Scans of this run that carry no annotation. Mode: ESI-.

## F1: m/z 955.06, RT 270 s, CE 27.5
922.81(5%)|924.87(4%)|925.73(2%)|928.62(16%)|929.28(7%)|931.47(15%)|933.89(12%)|934.59(3%)|936.79(13%)|937.55(100%)|940.36(7%)

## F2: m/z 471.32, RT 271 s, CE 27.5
180.20(4%)|194.92(11%)|363.38(2%)|367.32(3%)|396.44(3%)|408.39(8%)|409.08(6%)|425.23(5%)|426.31(15%)|427.25(6%)|428.29(4%)|435.28(5%)|439.03(2%)|440.32(6%)|449.25(3%)|453.16(100%)|454.22(17%)

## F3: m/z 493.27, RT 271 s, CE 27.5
373.31(56%)|374.32(14%)|448.12(2%)|449.19(7%)|450.20(2%)|457.25(17%)|458.34(5%)|475.16(100%)|476.24(24%)

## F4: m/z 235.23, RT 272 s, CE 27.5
78.92(49%)|118.95(5%)|160.95(6%)|168.07(6%)|172.13(11%)|174.96(13%)|178.19(10%)|181.17(8%)|190.96(100%)|191.78(10%)|198.18(7%)|203.32(8%)|204.13(14%)|207.10(29%)|217.20(13%)|217.93(11%)|220.16(97%)|221.05(15%)

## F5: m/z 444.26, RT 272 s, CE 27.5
128.00(29%)|145.98(49%)|181.13(9%)|194.20(5%)|224.90(12%)|271.23(34%)|272.24(4%)|314.16(43%)|315.13(39%)|316.17(5%)|338.15(4%)|382.21(13%)|385.13(7%)|400.32(100%)|401.34(34%)|413.10(4%)|426.08(94%)|427.21(26%)

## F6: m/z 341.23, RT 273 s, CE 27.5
223.19(100%)|241.21(4%)|297.09(19%)|298.14(17%)|323.25(3%)

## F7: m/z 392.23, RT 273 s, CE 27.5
274.26(36%)|275.27(4%)|292.19(3%)|318.08(19%)|319.14(2%)|348.24(100%)|349.22(11%)

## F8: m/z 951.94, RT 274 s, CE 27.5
929.48(6%)|930.25(100%)|936.45(3%)

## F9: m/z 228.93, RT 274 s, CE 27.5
120.90(2%)|125.10(7%)|138.00(7%)|153.05(2%)|166.41(2%)|167.04(8%)|169.00(5%)|183.18(32%)|184.17(17%)|184.80(82%)|185.82(3%)|188.97(100%)|201.26(3%)|206.48(3%)|210.11(7%)|211.09(59%)|212.10(8%)|229.13(3%)

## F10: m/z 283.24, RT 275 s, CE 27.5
112.92(19%)|121.03(7%)|127.16(6%)|128.96(17%)|131.01(10%)|151.11(9%)|153.10(46%)|183.07(13%)|208.01(29%)|209.06(10%)|221.08(16%)|224.99(9%)|239.11(100%)|240.35(17%)|242.81(8%)|253.05(11%)|265.20(51%)|266.26(6%)

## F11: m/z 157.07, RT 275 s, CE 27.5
111.93(1%)|113.04(2%)|138.90(1%)|157.00(100%)

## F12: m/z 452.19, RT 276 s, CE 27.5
137.08(2%)|153.92(100%)|297.09(28%)|407.17(2%)|408.25(3%)|433.18(4%)|434.22(3%)

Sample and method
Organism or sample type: Rattus norvegicus
Instrument: Thermo Q Exactive Orbitrap
Preparation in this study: Brain hemisphere flash frozen in liquid nitrogen; reversed phase ACE Excel 2 C18-PFP column (100 x 2.1 mm, 2 um); Thermo Q Exactive Orbitrap, positive and negative modes.
Method: negative mode, reversed phase C18-PFP
Material: brain tissue
This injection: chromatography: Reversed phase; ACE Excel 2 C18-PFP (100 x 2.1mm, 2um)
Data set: Cocaine administration and withdrawal
Repository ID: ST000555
